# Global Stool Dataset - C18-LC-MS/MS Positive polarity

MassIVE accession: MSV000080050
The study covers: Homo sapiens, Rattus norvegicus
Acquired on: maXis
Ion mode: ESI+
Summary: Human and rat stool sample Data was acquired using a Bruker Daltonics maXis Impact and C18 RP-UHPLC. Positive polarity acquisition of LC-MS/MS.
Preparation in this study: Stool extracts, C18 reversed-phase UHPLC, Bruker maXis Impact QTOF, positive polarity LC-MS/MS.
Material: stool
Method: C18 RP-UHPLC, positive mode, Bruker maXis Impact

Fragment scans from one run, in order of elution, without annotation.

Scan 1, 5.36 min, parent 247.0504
91.0536 (0.110)
94.0569 (0.110)
110.0739 (0.131)
115.0805 (0.131)
120.0851 (0.177)
121.0827 (0.122)
130.0420 (0.147)
130.0692 (0.133)
141.0663 (0.197)
141.0934 (0.120)
152.0625 (0.742)
153.0643 (0.144)
156.0573 (0.116)
160.8287 (0.120)
162.0587 (0.133)
167.0587 (0.136)
169.0623 (0.271)
170.0627 (0.109)
174.0599 (0.146)
175.1157 (0.122)
180.0587 (0.302)
183.0851 (0.112)
183.1416 (0.127)
183.9468 (0.120)
185.0214 (0.112)
188.0702 (0.114)
196.9029 (0.127)
197.0580 (1.000)
198.0658 (0.109)
212.0725 (0.122)
215.0219 (0.162)
217.0862 (0.116)
228.0920 (0.123)
232.0328 (0.114)
245.1086 (0.116)
247.0518 (0.147)

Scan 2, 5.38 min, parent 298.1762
108.0795 (0.070)
110.0589 (0.122)
120.0828 (0.054)
122.0969 (0.064)
124.0753 (0.189)
125.0828 (0.072)
126.0910 (0.236)
134.0949 (0.064)
136.0755 (0.093)
148.0732 (0.069)
150.0898 (0.061)
152.0697 (0.212)
160.0761 (0.096)
164.0697 (0.249)
166.0858 (0.459)
167.0893 (0.077)
178.0852 (0.221)
180.1011 (0.232)
198.1149 (0.151)
199.1211 (0.065)
211.1228 (0.512)
212.1295 (0.382)
213.1366 (0.244)
224.1317 (0.067)
225.1384 (0.300)
226.1451 (0.146)
227.1496 (0.057)
267.1442 (0.061)
269.1276 (0.180)
270.1352 (0.227)
271.1424 (0.323)
272.1507 (0.197)
283.1416 (0.122)
284.1455 (0.067)
285.1591 (1.000)
286.1635 (0.226)

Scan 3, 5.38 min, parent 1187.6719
470.2635 (0.055)
591.3160 (0.061)
593.3334 (0.252)
594.3361 (0.097)
595.3488 (1.000)
596.3515 (0.350)
597.3529 (0.067)

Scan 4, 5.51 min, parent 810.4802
133.0855 (1.000)
137.0587 (0.118)
139.0758 (0.092)
166.0898 (0.124)
175.0942 (0.100)
177.1116 (0.411)
180.1014 (0.445)
185.1220 (0.077)
201.1157 (0.083)
201.1364 (0.083)
219.1256 (0.138)
221.1372 (0.201)
239.1507 (0.080)
283.1707 (0.149)
303.1692 (0.179)
305.1844 (0.132)
327.2021 (0.216)
344.1802 (0.077)
349.1845 (0.094)
357.1872 (0.124)
359.2024 (0.077)
363.1500 (0.079)
371.2362 (0.089)
393.2039 (0.077)
437.2354 (0.090)
459.2800 (0.117)
463.2531 (0.126)
470.2683 (0.112)
525.2953 (0.126)
569.3094 (0.112)
593.3402 (0.158)
595.3554 (0.119)
609.3254 (0.087)
648.2444 (0.087)
701.3855 (0.105)
702.3975 (0.078)

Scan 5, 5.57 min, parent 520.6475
102.0704 (0.039)
107.0488 (0.287)
114.0550 (0.035)
124.0797 (0.035)
130.0641 (0.035)
133.0870 (0.073)
146.0567 (0.039)
166.0854 (0.034)
177.1133 (0.040)
180.1019 (0.117)
188.0688 (0.109)
213.0882 (0.054)
234.0925 (0.032)
236.1066 (0.441)
252.1001 (0.090)
273.1611 (0.034)
294.1115 (1.000)
295.1144 (0.101)
301.1539 (0.037)
311.1402 (0.103)
340.1340 (0.058)
344.1716 (0.056)
388.2857 (0.114)
400.1541 (0.383)
401.1555 (0.114)
417.1798 (0.050)
503.3117 (0.035)

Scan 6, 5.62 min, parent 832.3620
133.0854 (0.058)
180.1017 (1.000)
181.1054 (0.104)
303.1706 (0.245)
304.1736 (0.077)
305.1859 (0.124)
528.1777 (0.035)
530.1946 (0.188)
531.1959 (0.040)

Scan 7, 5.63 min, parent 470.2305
180.1020 (0.081)
345.1450 (1.000)
346.1477 (0.196)
347.1071 (0.256)
347.1501 (0.062)
348.1103 (0.058)

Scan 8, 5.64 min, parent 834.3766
133.0858 (0.031)
180.1017 (1.000)
181.1050 (0.089)
303.1713 (0.122)
304.1769 (0.038)
305.1845 (0.091)
530.1947 (0.155)
531.1984 (0.044)

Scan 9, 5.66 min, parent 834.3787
180.1023 (1.000)
181.1050 (0.111)
305.1873 (0.130)
530.1949 (0.162)
531.1996 (0.066)

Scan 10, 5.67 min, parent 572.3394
102.0680 (0.432)
116.0710 (0.154)
124.0794 (0.303)
126.0914 (0.134)
129.1069 (0.277)
133.0861 (1.000)
135.0844 (0.367)
144.0764 (0.214)
146.0952 (0.279)
147.0789 (0.184)
149.0980 (0.187)
155.0995 (0.208)
166.0863 (0.313)
168.1070 (0.145)
177.1121 (0.807)
178.1178 (0.209)
180.1010 (0.762)
181.1058 (0.132)
213.1593 (0.136)
221.1405 (0.311)
237.1647 (0.134)
239.1462 (0.144)
240.0870 (0.141)
255.2098 (0.134)
283.0988 (0.150)
287.1501 (0.218)
329.1768 (0.267)
334.2059 (0.138)
353.1797 (0.252)
354.1800 (0.136)
355.1851 (0.145)
375.1993 (0.160)
393.2141 (0.196)
445.2254 (0.141)
446.2356 (0.182)
459.2848 (0.134)

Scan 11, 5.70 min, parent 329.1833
75.0248 (0.087)
98.1117 (0.111)
108.0854 (0.121)
110.0672 (0.101)
118.0682 (0.138)
120.0795 (0.093)
123.0419 (0.121)
126.0566 (0.109)
132.0493 (0.088)
133.0987 (0.130)
137.0921 (0.088)
138.0884 (0.087)
144.0296 (0.146)
148.0732 (0.264)
148.1169 (0.093)
152.0739 (0.086)
155.0834 (0.100)
158.1140 (0.117)
164.1139 (0.086)
172.1434 (0.087)
181.1004 (0.115)
183.1394 (0.097)
192.0331 (0.086)
195.0362 (0.091)
195.0945 (0.134)
215.0729 (0.097)
216.0875 (0.090)
219.0273 (0.092)
229.1317 (0.104)
249.1046 (0.088)
254.1147 (0.138)
255.1344 (0.091)
288.1172 (0.106)
295.1403 (0.106)
304.1448 (0.095)
329.1837 (1.000)

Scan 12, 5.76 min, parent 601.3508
102.0622 (0.214)
115.0767 (0.183)
120.0834 (0.176)
124.0770 (0.391)
129.0664 (0.198)
133.0823 (0.312)
134.0878 (0.238)
136.0744 (0.243)
144.0784 (0.208)
146.0939 (0.266)
166.0837 (0.332)
168.1003 (0.362)
173.0836 (0.243)
177.1098 (0.424)
180.1004 (1.000)
181.1052 (0.205)
187.1449 (0.187)
188.1077 (0.236)
213.0893 (0.184)
228.1283 (0.186)
243.1332 (0.208)
255.1466 (0.217)
257.1588 (0.180)
300.1266 (0.183)
303.1687 (0.257)
315.1322 (0.191)
329.1761 (0.192)
335.1945 (0.239)
349.1746 (0.222)
420.2349 (0.192)
458.1555 (0.192)
525.2821 (0.208)
565.2497 (0.194)
595.3243 (0.222)
599.2954 (0.213)
601.3561 (0.180)

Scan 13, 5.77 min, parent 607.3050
124.0746 (0.074)
133.0840 (0.031)
164.0681 (0.043)
180.0996 (1.000)
181.1029 (0.110)
182.0776 (0.038)
303.1661 (0.467)
304.1701 (0.091)
317.1465 (0.041)
464.2114 (0.063)
482.2218 (0.037)

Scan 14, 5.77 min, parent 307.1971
94.0656 (0.045)
105.0692 (0.073)
107.0741 (0.040)
108.0804 (0.039)
109.0853 (0.052)
110.0597 (0.038)
121.0864 (0.031)
122.0942 (0.512)
123.0994 (0.066)
126.0902 (0.059)
136.0727 (0.064)
136.1108 (0.049)
138.0895 (0.079)
164.1026 (0.172)
165.0945 (0.032)
180.0995 (0.246)
181.1004 (0.052)
182.1143 (1.000)
183.1172 (0.122)
247.1767 (0.163)

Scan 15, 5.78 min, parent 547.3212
116.0674 (0.096)
124.0721 (0.096)
137.0569 (0.096)
157.1279 (0.120)
166.0852 (0.171)
168.0988 (0.266)
180.1000 (0.515)
181.0999 (0.152)
194.1098 (0.097)
196.0914 (0.110)
217.0591 (0.098)
236.1462 (0.095)
253.1316 (0.110)
257.1211 (0.126)
271.1429 (0.154)
272.1455 (0.264)
291.1573 (0.098)
294.1756 (0.120)
297.1540 (0.193)
298.1625 (1.000)
299.1700 (0.343)
300.1663 (0.208)
303.1692 (0.117)
343.1449 (0.203)
371.1295 (0.096)
406.2125 (0.099)
420.2258 (0.117)
421.2259 (0.133)
422.1777 (0.146)
422.2363 (0.457)
423.2400 (0.335)
424.2578 (0.143)
528.3540 (0.095)
529.2134 (0.123)
545.3225 (0.212)
547.3275 (0.447)

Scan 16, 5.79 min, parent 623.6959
102.0647 (0.051)
124.0766 (0.050)
133.0820 (0.118)
177.1078 (0.053)
180.0960 (0.063)
331.9463 (0.033)
377.1593 (0.076)
393.9597 (0.049)
415.9628 (0.032)
475.9790 (0.051)
477.9787 (0.076)
539.9918 (0.136)
558.0081 (0.060)
622.0130 (1.000)

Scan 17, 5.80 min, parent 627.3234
102.0648 (0.409)
124.0791 (0.202)
133.0821 (0.692)
134.0817 (0.121)
148.0720 (0.173)
166.0776 (0.271)
168.0987 (0.193)
177.1075 (0.438)
180.0969 (1.000)
273.1518 (0.123)
287.1288 (0.138)
291.1632 (0.153)
293.1782 (0.135)
301.1502 (0.175)
302.1484 (0.115)
303.1628 (0.461)
307.1208 (0.123)
315.1555 (0.136)
317.1411 (0.118)
327.1218 (0.240)
343.1563 (0.112)
344.1625 (0.121)
359.1492 (0.106)
377.1609 (0.790)
378.1626 (0.345)
424.2132 (0.115)
466.2168 (0.247)
484.2289 (0.288)
485.2427 (0.119)
500.2165 (0.170)
501.2256 (0.147)
502.2401 (0.499)
503.2481 (0.243)
591.3079 (0.233)
624.0234 (0.139)
625.3250 (0.129)

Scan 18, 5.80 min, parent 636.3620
102.0648 (0.312)
111.0709 (0.098)
117.0879 (0.094)
124.0752 (0.295)
131.0695 (0.130)
133.0818 (1.000)
134.0845 (0.099)
144.0748 (0.354)
146.0902 (0.268)
150.0925 (0.103)
152.0693 (0.121)
155.0938 (0.150)
166.0853 (0.269)
168.0979 (0.096)
177.1077 (0.571)
180.0957 (0.567)
188.0974 (0.139)
199.0988 (0.124)
210.1061 (0.106)
212.1246 (0.108)
221.1302 (0.143)
293.1440 (0.106)
293.1759 (0.123)
301.1442 (0.135)
303.1601 (0.201)
313.1476 (0.097)
329.1750 (0.207)
343.1560 (0.127)
344.1607 (0.261)
345.1409 (0.115)
347.1419 (0.099)
451.1612 (0.100)
466.2203 (0.148)
467.2207 (0.125)
470.2537 (0.136)
634.3304 (0.116)

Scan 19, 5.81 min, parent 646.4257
102.0639 (0.090)
124.0764 (0.071)
126.0865 (0.051)
128.1029 (0.046)
133.0815 (0.291)
144.0730 (0.082)
145.1289 (0.098)
146.0893 (0.037)
155.0932 (0.040)
163.1203 (0.046)
164.1026 (0.058)
166.0830 (0.078)
167.0849 (0.035)
168.0984 (0.046)
177.1069 (0.135)
180.0968 (0.084)
221.1310 (0.048)
222.1537 (0.050)
223.1380 (1.000)
224.1409 (0.178)
241.1455 (0.090)
259.1577 (0.112)
260.1622 (0.036)
303.1617 (0.057)
305.1479 (0.033)
305.1748 (0.038)
388.2766 (0.043)
394.2586 (0.067)
395.2701 (0.042)
412.2706 (0.115)
413.2785 (0.035)
454.2853 (0.051)
502.2940 (0.031)
556.3915 (0.033)
613.3336 (0.042)
646.4247 (0.153)

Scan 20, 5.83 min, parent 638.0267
102.0620 (0.562)
120.0762 (0.167)
124.0766 (0.680)
131.0668 (0.212)
133.0803 (1.000)
137.0541 (0.154)
144.0691 (0.205)
146.0888 (0.278)
155.0924 (0.260)
165.0854 (0.146)
168.0992 (0.268)
175.0912 (0.179)
177.1038 (0.746)
180.0947 (0.754)
199.1103 (0.157)
218.0923 (0.197)
221.1306 (0.248)
229.1515 (0.163)
249.1299 (0.162)
289.1453 (0.221)
293.1699 (0.166)
294.0954 (0.195)
301.1440 (0.296)
329.1740 (0.247)
343.1454 (0.584)
344.1573 (0.536)
345.1279 (0.198)
345.1640 (0.252)
466.2180 (0.354)
467.2195 (0.218)
468.2303 (0.304)
483.2272 (0.161)
498.1946 (0.188)
591.3038 (0.150)
592.2971 (0.143)
593.3131 (0.358)

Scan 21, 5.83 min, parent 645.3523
102.0630 (0.096)
126.0861 (0.060)
128.1008 (0.072)
133.0789 (0.320)
144.0702 (0.075)
145.1282 (0.093)
146.0894 (0.095)
155.0925 (0.053)
163.1146 (0.067)
164.0984 (0.075)
166.0815 (0.160)
168.0959 (0.093)
177.1030 (0.211)
180.0943 (0.138)
181.0971 (0.053)
188.0945 (0.062)
221.1293 (0.092)
223.1344 (1.000)
224.1391 (0.187)
241.1449 (0.089)
259.1532 (0.117)
291.1574 (0.063)
299.1306 (0.058)
303.1577 (0.179)
344.1519 (0.055)
388.2694 (0.072)
394.2615 (0.081)
395.2571 (0.053)
412.2661 (0.134)
454.2711 (0.051)
455.2757 (0.058)
484.2840 (0.091)
519.2355 (0.065)
556.3928 (0.052)
625.2865 (0.051)
643.3065 (0.056)

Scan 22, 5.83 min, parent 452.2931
109.0976 (0.092)
110.0671 (0.392)
126.0862 (0.132)
133.0975 (0.097)
143.0774 (0.074)
156.0701 (0.558)
157.0928 (0.140)
162.1093 (0.085)
165.0474 (0.093)
166.0815 (0.152)
168.0952 (0.337)
169.0940 (0.131)
171.1082 (0.076)
180.0624 (0.078)
180.0940 (0.374)
195.1073 (0.243)
197.1235 (0.358)
231.1665 (0.074)
233.1591 (0.080)
251.0824 (0.159)
259.1352 (0.087)
272.1170 (0.155)
298.1155 (0.110)
301.1326 (0.088)
303.1509 (0.077)
337.1936 (0.099)
343.1502 (0.148)
344.1501 (0.118)
389.1896 (0.113)
398.1352 (0.082)
406.2892 (0.228)
407.2876 (0.106)
432.3080 (0.097)
436.2621 (0.085)
450.2734 (0.123)
452.2956 (1.000)

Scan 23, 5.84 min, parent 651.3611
102.0622 (0.339)
124.0746 (0.349)
131.0623 (0.094)
133.0811 (1.000)
143.0710 (0.086)
144.0716 (0.091)
146.0863 (0.205)
155.0916 (0.169)
168.0977 (0.098)
175.0864 (0.098)
177.1041 (0.707)
178.1056 (0.160)
180.0941 (0.467)
182.1058 (0.084)
188.0942 (0.094)
199.1165 (0.095)
201.1183 (0.103)
206.0725 (0.081)
210.1089 (0.085)
211.1317 (0.131)
221.1281 (0.175)
223.1331 (0.088)
224.1342 (0.125)
233.1283 (0.084)
271.1281 (0.079)
297.1399 (0.074)
301.1424 (0.097)
303.1617 (0.117)
329.1685 (0.079)
354.2322 (0.074)
376.1605 (0.083)
481.2366 (0.085)
571.2904 (0.074)
605.2600 (0.078)
635.2828 (0.075)
649.3346 (0.104)

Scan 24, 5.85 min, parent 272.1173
95.0819 (0.052)
107.0437 (0.115)
121.0599 (0.058)
131.0798 (0.053)
133.0572 (0.130)
133.0950 (0.148)
141.0643 (0.060)
143.0804 (0.071)
145.0612 (0.097)
146.0588 (0.061)
157.0603 (0.055)
159.1068 (0.081)
162.0984 (0.052)
170.0833 (0.056)
173.1248 (0.096)
180.0698 (0.090)
181.0001 (0.053)
184.1074 (0.068)
185.1202 (0.098)
196.0661 (0.081)
196.1050 (0.105)
197.0715 (0.199)
198.0851 (0.252)
199.0910 (0.280)
200.1000 (0.101)
201.1204 (0.102)
202.1269 (0.081)
211.0858 (0.102)
212.0993 (0.605)
213.1058 (0.268)
226.1129 (0.168)
227.1322 (0.054)
254.1081 (0.109)
257.0941 (0.685)
258.0989 (0.067)
272.1176 (1.000)

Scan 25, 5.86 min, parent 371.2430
95.0830 (0.184)
105.0654 (0.171)
107.0422 (0.188)
109.0940 (0.229)
119.0792 (0.171)
120.0726 (0.298)
123.0724 (0.166)
131.0788 (0.308)
135.0728 (0.191)
135.1102 (0.169)
140.0527 (0.507)
144.0753 (0.191)
144.0956 (0.199)
145.0940 (0.260)
157.0943 (0.251)
159.1102 (0.229)
161.1292 (0.172)
163.0767 (0.171)
168.0982 (0.248)
172.0664 (0.203)
180.0935 (1.000)
181.0953 (0.395)
183.1124 (0.265)
185.0896 (0.211)
189.1242 (0.178)
195.1064 (0.211)
197.1234 (0.198)
202.0707 (0.238)
211.1440 (0.193)
217.1224 (0.186)
235.1411 (0.184)
301.1281 (0.167)
310.2171 (0.183)
347.1058 (0.233)
355.2573 (0.241)
369.2729 (0.174)

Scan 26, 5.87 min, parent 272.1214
91.0515 (0.091)
95.0811 (0.082)
120.0726 (0.088)
133.0609 (0.158)
133.0873 (0.081)
138.0911 (0.078)
142.0479 (0.109)
145.0591 (0.152)
145.0941 (0.197)
151.0179 (0.084)
159.0702 (0.095)
173.1313 (0.081)
182.0934 (0.094)
183.0250 (0.080)
183.0648 (0.099)
189.0538 (0.090)
195.0996 (0.147)
196.1061 (0.190)
197.0771 (0.135)
198.0856 (0.395)
199.0928 (0.536)
200.0998 (0.180)
201.1205 (0.089)
208.0984 (0.106)
211.0889 (0.188)
212.1011 (0.671)
213.1084 (0.248)
214.1073 (0.079)
226.1172 (0.372)
227.1263 (0.077)
239.0840 (0.098)
254.1060 (0.161)
255.1221 (0.117)
257.0964 (0.782)
258.0992 (0.089)
272.1216 (1.000)

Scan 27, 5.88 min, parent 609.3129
124.0718 (0.064)
164.0660 (0.055)
180.0970 (1.000)
181.0999 (0.128)
182.0766 (0.055)
287.1298 (0.035)
303.1622 (0.508)
304.1650 (0.103)
482.2137 (0.037)
484.2341 (0.049)
486.2449 (0.035)

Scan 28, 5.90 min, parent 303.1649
94.0692 (0.057)
110.0941 (0.056)
120.0782 (0.304)
121.0852 (0.073)
122.0907 (0.062)
124.0721 (0.149)
125.0782 (0.082)
126.0866 (0.054)
133.1046 (0.056)
134.0941 (0.174)
136.0739 (0.396)
137.0747 (0.105)
138.0892 (0.209)
149.1290 (0.076)
160.0737 (0.076)
162.0884 (0.078)
164.0682 (0.535)
177.0824 (0.109)
179.0899 (0.126)
180.0982 (1.000)
181.1026 (0.132)
182.0764 (0.078)
183.1141 (0.060)
199.1369 (0.070)
211.1172 (0.063)
226.1161 (0.051)
227.1063 (0.068)
240.0487 (0.064)
243.1469 (0.103)
244.0899 (0.061)
245.1525 (0.074)
259.1271 (0.050)
267.1414 (0.052)
272.0816 (0.084)
287.1331 (0.064)
297.1038 (0.053)

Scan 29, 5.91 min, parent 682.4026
102.0661 (0.398)
111.0760 (0.107)
115.0887 (0.102)
124.0782 (0.360)
133.0839 (1.000)
146.0903 (0.349)
148.0749 (0.122)
155.0956 (0.312)
156.0986 (0.110)
162.1090 (0.191)
166.0887 (0.146)
168.1008 (0.273)
171.1132 (0.104)
175.0891 (0.126)
177.1084 (0.833)
180.0995 (0.387)
197.1290 (0.114)
201.0393 (0.110)
204.0732 (0.099)
235.1129 (0.141)
243.1501 (0.155)
249.1217 (0.101)
269.1161 (0.098)
303.1679 (0.102)
333.1333 (0.153)
345.1346 (0.161)
347.1540 (0.127)
390.1239 (0.108)
427.1949 (0.108)
432.1826 (0.152)
440.2305 (0.097)
456.1853 (0.112)
478.1932 (0.110)
548.3259 (0.098)
555.1893 (0.150)
679.3971 (0.108)

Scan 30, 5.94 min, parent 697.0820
102.0657 (0.749)
117.0905 (0.158)
124.0774 (0.381)
133.0853 (1.000)
137.0567 (0.150)
146.0896 (0.379)
148.1100 (0.138)
155.0970 (0.280)
162.1124 (0.124)
166.0847 (0.334)
168.1016 (0.246)
173.0811 (0.162)
175.0908 (0.230)
177.1110 (0.973)
180.0974 (0.540)
182.0771 (0.141)
190.1187 (0.147)
221.1362 (0.382)
232.1311 (0.138)
254.1469 (0.172)
272.1268 (0.210)
273.1171 (0.165)
279.0920 (0.159)
283.1705 (0.125)
294.1803 (0.128)
301.1497 (0.157)
303.1641 (0.146)
305.1779 (0.119)
329.0693 (0.142)
330.1844 (0.125)
343.1560 (0.135)
358.2007 (0.131)
470.2595 (0.181)
557.2589 (0.121)
593.3193 (0.121)
695.4349 (0.142)

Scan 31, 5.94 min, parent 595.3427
126.0895 (0.198)
166.0849 (0.125)
168.0991 (0.190)
180.0996 (0.505)
181.1022 (0.145)
182.0789 (0.111)
201.0452 (0.124)
213.0538 (0.157)
220.1312 (0.167)
239.1062 (0.108)
247.0719 (0.115)
255.2022 (0.146)
260.1121 (0.168)
291.1299 (0.105)
299.1411 (0.106)
302.1523 (0.120)
303.1679 (0.127)
335.0919 (0.130)
343.1607 (0.478)
344.1689 (1.000)
344.2105 (0.182)
345.1791 (0.966)
346.1782 (0.338)
367.1097 (0.145)
455.1958 (0.107)
468.2484 (0.190)
469.2438 (0.193)
470.1931 (0.107)
470.2589 (0.969)
471.2625 (0.200)
473.2476 (0.130)
549.2107 (0.111)
579.2893 (0.111)
593.3292 (0.355)
593.3984 (0.119)
595.3442 (0.818)

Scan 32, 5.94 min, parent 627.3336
126.0898 (0.155)
150.0902 (0.245)
166.0815 (0.174)
168.1015 (0.264)
180.1002 (1.000)
184.0969 (0.144)
202.0833 (0.124)
272.1205 (0.184)
275.1737 (0.144)
289.1479 (0.190)
291.1653 (0.444)
293.1916 (0.129)
294.1114 (0.133)
299.1364 (0.110)
301.1538 (0.134)
303.1685 (0.289)
318.1287 (0.173)
325.1539 (0.145)
360.1453 (0.151)
377.1662 (0.360)
378.1642 (0.194)
400.1507 (0.126)
422.1888 (0.117)
425.2039 (0.121)
465.1971 (0.130)
466.2285 (0.147)
467.2083 (0.115)
471.2512 (0.117)
485.2231 (0.145)
500.2326 (0.357)
501.2201 (0.354)
502.2395 (0.151)
503.2321 (0.413)
504.2485 (0.115)
624.0272 (0.113)
625.3483 (0.120)

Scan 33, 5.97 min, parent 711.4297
102.0673 (0.311)
115.0757 (0.132)
124.0800 (0.521)
126.0899 (0.129)
129.1024 (0.125)
131.0683 (0.119)
133.0862 (1.000)
144.0750 (0.338)
146.0947 (0.151)
155.0976 (0.194)
166.0896 (0.249)
168.1062 (0.195)
175.0950 (0.113)
177.1117 (0.686)
180.1008 (0.529)
181.1069 (0.174)
188.0988 (0.208)
272.1273 (0.348)
273.1320 (0.207)
275.0926 (0.120)
275.1467 (0.124)
276.1419 (0.109)
277.1205 (0.119)
287.1353 (0.140)
300.1877 (0.107)
303.1686 (0.228)
305.1796 (0.126)
345.1688 (0.146)
404.2216 (0.120)
418.2256 (0.155)
459.2166 (0.156)
591.3153 (0.107)
595.3516 (0.111)
708.4041 (0.135)
709.3823 (0.146)
709.4106 (0.195)

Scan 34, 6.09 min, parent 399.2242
107.0481 (0.360)
108.0798 (0.274)
126.0903 (0.045)
150.0898 (0.175)
166.0843 (0.052)
168.1001 (1.000)
169.1033 (0.098)
180.0993 (0.031)
214.1208 (0.031)
233.1619 (0.041)
272.1249 (0.119)
273.1288 (0.031)
274.1402 (0.144)
275.1724 (0.116)
293.1830 (0.092)

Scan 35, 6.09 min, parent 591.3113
133.0838 (0.042)
299.1359 (0.419)
300.1393 (0.079)
301.1494 (0.043)
343.1594 (0.030)
344.1671 (0.049)
346.1861 (0.033)
348.2025 (0.053)
392.1924 (0.038)
406.2073 (0.063)
421.2296 (0.053)
464.2113 (0.192)
465.2191 (0.168)
466.2287 (1.000)
467.2326 (0.338)
468.2397 (0.111)
589.2921 (0.061)
591.3121 (0.214)

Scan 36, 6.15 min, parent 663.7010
129.1011 (1.000)
133.0833 (0.298)
141.0624 (0.165)
144.0751 (0.413)
155.0982 (0.197)
166.0866 (0.245)
177.1090 (0.283)
180.0984 (0.349)
183.1108 (0.212)
187.0699 (0.138)
188.0986 (0.137)
200.1374 (0.243)
210.1122 (0.248)
214.1152 (0.189)
219.1087 (0.140)
228.1298 (0.352)
228.1660 (0.170)
229.1153 (0.262)
240.0976 (0.173)
240.1296 (0.316)
258.1058 (0.180)
311.1681 (0.427)
329.1395 (0.137)
329.1765 (0.191)
375.2172 (0.472)
376.2182 (0.230)
393.2105 (0.290)
410.2332 (0.380)
418.2413 (0.140)
424.2101 (0.151)
428.2454 (0.279)
458.2482 (0.153)
481.2688 (0.211)
499.2777 (0.294)
575.3342 (0.131)
646.3496 (0.147)

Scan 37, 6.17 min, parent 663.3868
102.0693 (0.310)
124.0831 (0.290)
129.1038 (0.371)
133.0882 (1.000)
134.0904 (0.106)
137.0634 (0.155)
144.0788 (0.461)
146.0953 (0.366)
155.0988 (0.201)
166.0926 (0.532)
168.1075 (0.100)
175.0932 (0.085)
177.1149 (0.654)
178.1195 (0.118)
180.1037 (0.144)
183.1156 (0.094)
188.1060 (0.272)
190.1248 (0.146)
196.0918 (0.115)
199.1290 (0.098)
210.1179 (0.116)
212.1351 (0.110)
221.1429 (0.279)
228.1385 (0.089)
232.1316 (0.121)
237.1561 (0.074)
243.1249 (0.113)
254.1453 (0.106)
265.1679 (0.073)
311.1731 (0.133)
375.2238 (0.158)
393.2113 (0.111)
410.2411 (0.116)
437.2452 (0.072)
481.2712 (0.112)
570.3301 (0.075)

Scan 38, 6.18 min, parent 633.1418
102.0682 (0.414)
103.0368 (0.088)
103.0765 (0.102)
111.0741 (0.113)
113.0615 (0.130)
124.0816 (0.353)
126.0914 (0.098)
131.0658 (0.109)
133.0880 (1.000)
134.0912 (0.117)
144.0797 (0.230)
146.0964 (0.344)
147.0434 (0.086)
148.0774 (0.086)
155.1005 (0.285)
156.0758 (0.084)
165.0793 (0.100)
166.0894 (0.176)
168.1060 (0.151)
175.1000 (0.120)
177.1150 (0.367)
180.1047 (0.774)
181.1074 (0.175)
210.1148 (0.112)
231.1257 (0.091)
232.1356 (0.087)
233.0792 (0.083)
301.1570 (0.112)
303.1740 (0.157)
331.1679 (0.100)
345.1535 (0.104)
369.1496 (0.090)
390.2991 (0.111)
462.2009 (0.087)
464.2140 (0.100)
631.3216 (0.148)

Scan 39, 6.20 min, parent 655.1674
102.0711 (0.486)
111.0776 (0.054)
113.0638 (0.073)
115.0778 (0.048)
117.0949 (0.127)
120.0913 (0.050)
124.0839 (0.397)
131.0733 (0.040)
133.0901 (1.000)
134.0919 (0.111)
136.1201 (0.035)
144.0807 (0.089)
146.0992 (0.275)
148.0871 (0.037)
155.1029 (0.124)
159.1052 (0.058)
166.0935 (0.103)
168.1126 (0.071)
175.1016 (0.085)
177.1183 (0.484)
178.1230 (0.055)
180.1077 (0.139)
182.0617 (0.039)
188.1060 (0.070)
191.7808 (0.041)
199.1333 (0.060)
210.1238 (0.040)
221.1433 (0.167)
227.1941 (0.042)
229.1617 (0.045)
265.1720 (0.042)
283.1876 (0.036)
303.1813 (0.038)
305.1830 (0.041)
466.2435 (0.053)
569.3320 (0.037)

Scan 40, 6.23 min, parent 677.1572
102.0672 (0.429)
111.0707 (0.042)
113.0584 (0.048)
115.0755 (0.033)
117.0914 (0.050)
124.0804 (0.376)
131.0676 (0.055)
133.0856 (1.000)
134.0869 (0.049)
144.0773 (0.110)
146.0935 (0.298)
155.0979 (0.198)
159.1013 (0.039)
166.0881 (0.086)
168.1051 (0.123)
175.0947 (0.071)
177.1111 (0.455)
178.1133 (0.074)
180.1002 (0.073)
188.1029 (0.038)
190.1211 (0.038)
199.1236 (0.071)
212.1320 (0.030)
219.1229 (0.054)
221.1368 (0.099)
257.1271 (0.194)
258.1287 (0.052)
303.1661 (0.090)
382.2111 (0.047)
481.2626 (0.030)
674.3849 (0.042)
